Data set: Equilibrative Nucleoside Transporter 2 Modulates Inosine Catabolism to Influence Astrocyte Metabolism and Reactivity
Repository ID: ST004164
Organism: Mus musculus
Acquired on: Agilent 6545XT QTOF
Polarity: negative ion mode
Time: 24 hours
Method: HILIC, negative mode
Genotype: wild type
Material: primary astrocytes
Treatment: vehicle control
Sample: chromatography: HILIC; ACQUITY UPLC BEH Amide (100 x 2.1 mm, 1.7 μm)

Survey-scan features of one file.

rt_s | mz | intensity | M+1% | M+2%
237 | 536.1 | 4.6e2 | - | -
240 | 145.1 | 5.2e3 | - | -
240 | 127.1 | 9.5e2 | - | -
241 | 83.0 | 2.3e3 | - | -
241 | 183.0 | 5.1e2 | - | -
241 | 167.0 | 4.8e2 | - | -
241 | 236.9 | 3.7e2 | - | -
241 | 85.0 | 8.4e2 | - | -
243 | 220.9 | 5.1e2 | - | -
243 | 74.0 | 7.9e2 | - | -
244 | 104.0 | 1.6e3 | - | -
244 | 99.0 | 3.6e2 | - | -
247 | 242.1 | 8.0e3 | 8 | -
247 | 316.1 | 3.7e3 | 11 | -
247 | 171.0 | 6.1e2 | - | -
247 | 146.0 | 5.4e2 | - | -
249 | 99.0 | 5.1e2 | - | -
249 | 173.0 | 3.7e2 | - | -
253 | 129.0 | 1.2e3 | - | -
253 | 85.0 | 1.9e4 | 4 | 10
254 | 131.0 | 4.2e2 | - | -
256 | 214.0 | 4.2e3 | - | -
256 | 79.0 | 8.9e2 | - | -
256 | 140.0 | 5.8e2 | - | -
261 | 359.1 | 9.8e2 | - | -
261 | 239.1 | 5.1e2 | - | -
261 | 179.1 | 5.4e4 | 4 | 1
261 | 125.0 | 9.4e2 | - | -
261 | 71.0 | 5.5e2 | - | -
262 | 161.0 | 3.1e3 | - | -
262 | 87.0 | 2.7e3 | - | -
262 | 101.0 | 4.4e2 | - | -
262 | 99.0 | 9.7e2 | - | -
264 | 98.9 | 2.5e4 | - | -
264 | 100.9 | 6.3e3 | - | -
266 | 146.0 | 4.4e2 | - | -
267 | 154.9 | 3.8e2 | - | -
268 | 117.0 | 8.2e2 | - | -
268 | 73.0 | 3.6e3 | - | -
268 | 173.0 | 4.1e2 | - | -
269 | 88.0 | 2.9e3 | - | -
270 | 421.1 | 1.6e4 | 10 | 6
270 | 174.0 | 2.6e3 | - | -
270 | 130.1 | 2.1e3 | - | -
270 | 147.0 | 7.5e2 | - | -
270 | 85.0 | 6.4e2 | - | -
270 | 103.0 | 5.5e2 | - | -
270 | 129.0 | 4.8e2 | - | -
270 | 115.0 | 4.7e2 | - | -
270 | 101.0 | 4.6e2 | - | -
270 | 71.0 | 4.4e2 | - | -
270 | 306.1 | 3.1e3 | 12 | -
270 | 419.1 | 1.5e3 | - | -
270 | 459.0 | 9.5e2 | - | -
270 | 272.1 | 3.9e2 | - | -
272 | 102.1 | 1.9e4 | 3 | -
272 | 146.0 | 1.7e4 | 5 | -
272 | 128.0 | 3.5e3 | - | -
272 | 184.0 | 1.4e3 | - | -
273 | 168.0 | 1.2e3 | - | -
275 | 255.2 | 4.3e2 | - | -
276 | 61.0 | 4.2e2 | - | -
277 | 307.1 | 6.5e2 | - | -
278 | 88.0 | 1.0e4 | - | -
278 | 132.0 | 8.4e3 | - | -
278 | 170.0 | 7.9e2 | - | -
278 | 154.0 | 4.2e2 | - | -
280 | 225.1 | 2.0e3 | - | -
280 | 133.0 | 5.4e3 | - | -
280 | 115.0 | 5.0e3 | - | -
280 | 71.0 | 4.2e3 | - | -
281 | 73.0 | 2.8e3 | - | -
281 | 89.0 | 1.6e3 | - | -
282 | 160.1 | 6.5e2 | - | -
286 | 272.1 | 5.0e2 | - | -
291 | 157.0 | 6.7e2 | - | -
291 | 81.0 | 2.1e3 | - | -
291 | 386.0 | 7.2e2 | - | -
292 | 79.0 | 3.1e3 | - | -
293 | 255.2 | 4.6e2 | - | -
302 | 346.1 | 2.6e3 | - | -
307 | 119.0 | 1.8e3 | - | -
307 | 540.1 | 5.4e2 | - | -
307 | 606.1 | 1.1e4 | 12 | -
307 | 644.0 | 8.2e2 | - | -
307 | 165.0 | 4.1e2 | - | -
308 | 121.0 | 2.3e3 | - | -
308 | 662.1 | 6.7e2 | - | -
308 | 628.1 | 4.5e2 | - | -
308 | 97.0 | 6.4e3 | - | -
308 | 146.0 | 3.6e3 | - | -
308 | 190.0 | 1.3e3 | - | -
309 | 80.0 | 8.6e2 | - | -
309 | 116.9 | 7.3e2 | - | -
310 | 333.1 | 1.4e3 | - | -
313 | 154.9 | 1.2e3 | - | -
313 | 141.0 | 8.0e2 | - | -
313 | 197.0 | 7.0e2 | - | -
313 | 77.0 | 4.6e3 | 10 | -
313 | 173.0 | 1.5e3 | - | -
313 | 136.9 | 4.2e2 | - | -
314 | 119.0 | 2.1e3 | - | -
314 | 487.1 | 6.5e2 | - | -
314 | 428.0 | 6.3e2 | - | -
314 | 95.0 | 1.1e3 | - | -
315 | 323.0 | 7.3e3 | 9 | -
315 | 77.0 | 9.5e2 | - | -
315 | 62.0 | 3.7e2 | - | -
316 | 165.0 | 5.3e2 | - | -
316 | 401.0 | 8.9e2 | - | -
316 | 248.0 | 7.8e2 | - | -
317 | 79.0 | 4.8e4 | - | -
317 | 210.0 | 1.7e3 | - | -
317 | 97.0 | 1.1e3 | - | -
317 | 232.0 | 7.2e2 | - | -
317 | 63.0 | 4.1e2 | - | -
317 | 146.0 | 4.3e3 | 12 | -
317 | 190.0 | 1.3e3 | - | -
317 | 524.1 | 1.2e3 | - | -
319 | 85.0 | 3.1e3 | - | -
319 | 129.0 | 7.2e2 | - | -
319 | 136.9 | 4.4e2 | - | -
320 | 141.0 | 5.6e2 | - | -
320 | 445.1 | 1.5e3 | - | -
320 | 154.9 | 1.2e3 | - | -
321 | 347.0 | 8.8e3 | 9 | -
322 | 385.0 | 6.2e2 | - | -
322 | 173.0 | 1.6e3 | - | -
324 | 259.0 | 4.7e2 | - | -
325 | 196.9 | 1.1e3 | - | -
326 | 198.9 | 4.5e2 | - | -
326 | 292.9 | 4.7e3 | - | -
326 | 232.9 | 9.4e2 | - | -
326 | 216.9 | 8.1e2 | - | -
326 | 99.0 | 7.8e2 | - | -
326 | 260.9 | 5.1e2 | - | -
327 | 79.0 | 5.2e5 | - | -
327 | 97.0 | 1.8e5 | - | -
327 | 194.9 | 2.1e4 | - | -
327 | 176.9 | 9.2e3 | - | -
327 | 236.9 | 5.1e3 | - | -
327 | 63.0 | 2.9e3 | - | -
327 | 81.0 | 1.9e3 | - | -
327 | 174.9 | 1.6e3 | - | -
327 | 414.8 | 1.5e3 | - | -
327 | 156.9 | 1.4e3 | - | -
327 | 254.9 | 1.4e3 | - | -
327 | 334.9 | 1.2e3 | - | -
327 | 330.9 | 8.7e2 | - | -
327 | 296.9 | 7.3e2 | - | -
327 | 199.0 | 6.2e2 | - | -
327 | 234.9 | 5.8e2 | - | -
327 | 314.9 | 5.5e2 | - | -
327 | 412.9 | 4.3e2 | - | -
327 | 278.9 | 3.4e3 | - | -
327 | 390.9 | 1.2e3 | - | -
327 | 428.9 | 9.2e2 | - | -
327 | 512.8 | 5.1e2 | - | -
327 | 316.9 | 4.6e2 | - | -
328 | 158.9 | 7.7e2 | - | -
328 | 488.9 | 5.0e2 | - | -
328 | 259.0 | 4.4e2 | - | -
328 | 181.0 | 4.3e2 | - | -
328 | 338.9 | 4.0e2 | - | -
329 | 354.1 | 1.3e3 | - | -
329 | 426.0 | 1.4e4 | 8 | -
330 | 524.0 | 5.0e2 | - | -
331 | 178.9 | 1.9e3 | - | -
331 | 322.0 | 6.5e2 | - | -
333 | 140.0 | 4.2e3 | - | -
333 | 238.0 | 3.6e2 | - | -
334 | 167.0 | 3.8e3 | - | -
335 | 185.0 | 1.5e3 | - | -
335 | 85.0 | 4.2e2 | - | -
338 | 338.1 | 1.3e3 | - | -
338 | 117.0 | 3.6e2 | - | -
339 | 73.0 | 7.0e2 | - | -
342 | 81.0 | 1.0e3 | - | -
342 | 147.0 | 1.6e3 | - | -
342 | 337.0 | 5.9e2 | - | -
342 | 103.0 | 5.1e2 | - | -
343 | 191.0 | 1.2e4 | - | -
343 | 85.0 | 6.1e3 | 6 | -
343 | 87.0 | 9.8e3 | 4 | -
343 | 726.1 | 1.8e3 | 27 | -
343 | 362.6 | 1.6e3 | - | -
343 | 363.1 | 4.8e2 | - | -
343 | 59.0 | 4.4e2 | - | -
344 | 111.0 | 7.4e3 | - | -
344 | 168.0 | 3.3e3 | - | -
344 | 129.0 | 1.8e3 | - | -
344 | 403.0 | 5.3e2 | - | -
344 | 242.1 | 6.7e2 | - | -
346 | 295.0 | 1.7e3 | 16 | -
347 | 174.9 | 1.2e3 | - | -
348 | 192.0 | 7.8e2 | - | -
348 | 610.1 | 4.0e2 | - | -
348 | 294.0 | 4.4e2 | - | -
349 | 165.0 | 4.9e2 | - | -
351 | 194.9 | 8.6e2 | - | -
351 | 154.9 | 4.5e2 | - | -
351 | 116.9 | 4.5e2 | - | -
351 | 112.0 | 4.1e2 | - | -
353 | 176.9 | 5.9e2 | - | -
353 | 435.1 | 4.2e2 | - | -
353 | 194.9 | 4.9e2 | - | -
353 | 234.9 | 3.9e2 | - | -
354 | 543.9 | 1.3e3 | - | -
354 | 528.0 | 1.1e3 | - | -
355 | 506.0 | 5.9e4 | 6 | 1
355 | 426.0 | 9.5e2 | - | -
355 | 588.0 | 5.0e2 | - | -
355 | 201.0 | 4.0e2 | - | -
355 | 158.9 | 4.1e2 | - | -
356 | 579.0 | 1.6e3 | - | -
358 | 320.1 | 1.1e4 | 7 | -
358 | 302.1 | 7.0e3 | 9 | -
358 | 240.1 | 2.5e3 | - | -
358 | 110.0 | 1.9e3 | - | -
358 | 216.1 | 1.1e3 | - | -
358 | 196.1 | 6.1e2 | - | -
364 | 442.0 | 8.3e2 | - | -
365 | 436.1 | 4.3e2 | - | -
367 | 176.9 | 9.0e2 | - | -
367 | 59.0 | 6.3e2 | - | -
367 | 197.0 | 4.0e2 | - | -
368 | 62.0 | 4.0e2 | - | -
368 | 141.0 | 6.1e2 | - | -
368 | 136.9 | 3.8e2 | - | -
369 | 173.0 | 1.2e3 | - | -
369 | 78.0 | 4.2e2 | - | -
370 | 194.9 | 1.4e3 | - | -
370 | 116.9 | 6.1e2 | - | -
371 | 435.1 | 5.4e2 | - | -
371 | 483.0 | 2.8e3 | - | -
373 | 403.6 | 7.5e2 | - | -
373 | 667.1 | 5.9e2 | - | -
373 | 304.1 | 5.7e2 | - | -
374 | 611.1 | 3.8e4 | 14 | 5
374 | 305.1 | 2.1e3 | - | -
374 | 272.1 | 9.8e2 | - | -
374 | 306.1 | 9.3e2 | - | -
374 | 649.1 | 7.8e2 | - | -
374 | 305.6 | 6.2e2 | - | -
374 | 128.0 | 5.1e2 | - | -
374 | 633.1 | 8.4e2 | - | -
382 | 145.1 | 1.2e3 | - | -
382 | 482.0 | 8.0e2 | - | -
382 | 295.0 | 3.6e2 | - | -
383 | 85.0 | 1.2e3 | - | -
384 | 535.1 | 5.2e2 | - | -
390 | 85.0 | 1.3e3 | - | -
390 | 522.0 | 1.6e3 | - | -
390 | 295.0 | 4.6e2 | - | -
390 | 435.1 | 4.3e2 | - | -
392 | 77.0 | 1.0e3 | - | -
394 | 85.0 | 8.1e2 | - | -
397 | 79.0 | 3.5e3 | - | -
399 | 255.2 | 4.5e2 | - | -
400 | 85.0 | 6.1e2 | - | -
403 | 165.0 | 6.8e2 | - | -
406 | 197.0 | 9.4e2 | - | -
409 | 79.0 | 2.7e3 | - | -
409 | 85.0 | 5.8e2 | - | -
414 | 155.9 | 3.6e2 | - | -
415 | 85.0 | 5.6e2 | - | -
417 | 79.0 | 2.2e3 | - | -
419 | 79.0 | 2.2e3 | - | -
424 | 197.0 | 1.0e3 | - | -
424 | 417.1 | 3.6e2 | - | -
429 | 197.0 | 1.1e3 | - | -
436 | 79.0 | 1.7e3 | - | -
440 | 79.0 | 1.8e3 | - | -
440 | 99.9 | 4.2e2 | - | -
441 | 85.0 | 5.5e2 | - | -
443 | 176.9 | 1.1e3 | - | -
444 | 79.0 | 1.5e3 | - | -
444 | 197.0 | 1.1e3 | - | -
447 | 417.1 | 4.0e2 | - | -
449 | 116.9 | 9.6e2 | - | -
450 | 194.9 | 2.1e3 | 20 | -
452 | 272.9 | 4.7e2 | - | -
453 | 435.1 | 4.3e2 | - | -
462 | 197.0 | 1.2e3 | - | -
463 | 195.9 | 4.0e2 | - | -
464 | 79.0 | 1.3e3 | - | -
468 | 417.1 | 3.7e2 | - | -
469 | 121.0 | 2.4e3 | - | -
472 | 194.9 | 2.2e3 | - | -
473 | 79.0 | 1.5e3 | - | -
473 | 234.0 | 7.4e2 | - | -
476 | 79.0 | 1.2e3 | - | -
479 | 258.9 | 4.0e2 | - | -
480 | 156.9 | 4.4e2 | - | -
482 | 176.9 | 1.1e3 | - | -
484 | 79.0 | 1.2e3 | - | -
485 | 79.0 | 9.2e2 | - | -
486 | 197.0 | 1.2e3 | - | -
487 | 79.0 | 9.7e2 | - | -
488 | 199.0 | 3.9e2 | - | -
492 | 197.0 | 1.2e3 | - | -
492 | 344.0 | 4.0e2 | - | -
496 | 79.0 | 1.0e3 | - | -
499 | 197.0 | 1.2e3 | - | -
499 | 272.9 | 5.6e2 | - | -
501 | 234.0 | 7.1e2 | - | -
501 | 85.0 | 4.9e2 | - | -
503 | 234.0 | 6.6e2 | - | -
503 | 252.0 | 4.4e2 | - | -
504 | 197.0 | 1.2e3 | - | -
506 | 436.1 | 3.6e2 | - | -
510 | 234.0 | 6.6e2 | - | -
511 | 197.0 | 1.1e3 | - | -
512 | 79.0 | 9.7e2 | - | -
512 | 234.0 | 5.9e2 | - | -
516 | 179.0 | 3.9e2 | - | -
517 | 173.0 | 6.2e3 | - | -
517 | 683.3 | 8.4e2 | - | -
517 | 199.0 | 4.1e2 | - | -
519 | 62.0 | 5.6e2 | - | -
520 | 174.0 | 7.3e2 | - | -
520 | 234.0 | 6.2e2 | - | -
521 | 197.0 | 1.1e3 | - | -
523 | 197.0 | 1.2e3 | - | -
523 | 79.0 | 9.6e2 | - | -
524 | 234.0 | 6.5e2 | - | -
525 | 195.9 | 3.7e2 | - | -
525 | 79.0 | 8.0e2 | - | -
525 | 336.9 | 3.6e2 | - | -
526 | 119.0 | 2.7e3 | - | -
528 | 234.0 | 6.5e2 | - | -
528 | 79.0 | 8.7e2 | - | -
528 | 257.0 | 4.2e2 | - | -
528 | 97.0 | 3.7e2 | - | -
528 | 255.2 | 3.6e2 | - | -
530 | 197.0 | 1.3e3 | - | -
533 | 79.0 | 8.3e2 | - | -
534 | 234.0 | 6.2e2 | - | -
537 | 79.0 | 7.4e2 | - | -
537 | 234.0 | 6.1e2 | - | -
540 | 197.0 | 1.3e3 | - | -
541 | 83.0 | 4.1e2 | - | -
542 | 179.0 | 3.7e2 | - | -
542 | 234.0 | 6.2e2 | - | -
544 | 197.0 | 1.3e3 | - | -
544 | 79.0 | 9.5e2 | - | -
545 | 234.0 | 5.9e2 | - | -
548 | 197.0 | 1.3e3 | - | -
548 | 234.0 | 5.5e2 | - | -
551 | 79.0 | 8.7e2 | - | -
551 | 234.0 | 5.8e2 | - | -
553 | 197.0 | 1.1e3 | - | -
553 | 234.0 | 6.7e2 | - | -
554 | 79.0 | 8.1e2 | - | -
555 | 483.4 | 3.7e2 | - | -
556 | 120.0 | 3.9e2 | - | -
556 | 197.0 | 1.2e3 | - | -
557 | 234.0 | 6.3e2 | - | -
557 | 257.0 | 5.0e2 | - | -
559 | 195.9 | 4.3e2 | - | -
560 | 79.0 | 6.8e2 | - | -
562 | 120.0 | 3.6e2 | - | -
565 | 197.0 | 1.2e3 | - | -
566 | 79.0 | 8.1e2 | - | -
569 | 85.0 | 3.7e2 | - | -
571 | 79.0 | 8.7e2 | - | -
571 | 120.0 | 4.2e2 | - | -
575 | 234.0 | 6.7e2 | - | -
576 | 79.0 | 8.8e2 | - | -
577 | 120.0 | 3.6e2 | - | -
578 | 478.1 | 3.7e2 | - | -
579 | 120.0 | 4.1e2 | - | -
579 | 234.0 | 6.1e2 | - | -
581 | 79.0 | 8.0e2 | - | -
582 | 156.9 | 4.3e2 | - | -
582 | 120.0 | 3.8e2 | - | -
585 | 197.0 | 1.3e3 | - | -
585 | 120.0 | 4.6e2 | - | -
585 | 478.1 | 3.9e2 | - | -
588 | 197.0 | 1.2e3 | - | -
588 | 508.1 | 4.3e2 | - | -
593 | 234.0 | 6.1e2 | - | -
594 | 197.0 | 1.3e3 | - | -
596 | 79.0 | 8.1e2 | - | -
598 | 120.0 | 5.2e2 | - | -
599 | 234.0 | 6.5e2 | - | -
601 | 120.0 | 4.0e2 | - | -
603 | 197.0 | 1.3e3 | - | -
604 | 79.0 | 7.6e2 | - | -
610 | 120.0 | 4.5e2 | - | -
612 | 234.0 | 5.8e2 | - | -
613 | 484.1 | 3.7e2 | - | -
613 | 197.0 | 1.2e3 | - | -
614 | 79.0 | 7.2e2 | - | -
614 | 257.0 | 4.5e2 | - | -
616 | 79.0 | 6.4e2 | - | -
616 | 234.0 | 6.2e2 | - | -
618 | 234.0 | 7.1e2 | - | -
619 | 255.2 | 4.0e2 | - | -
620 | 199.0 | 5.8e2 | - | -
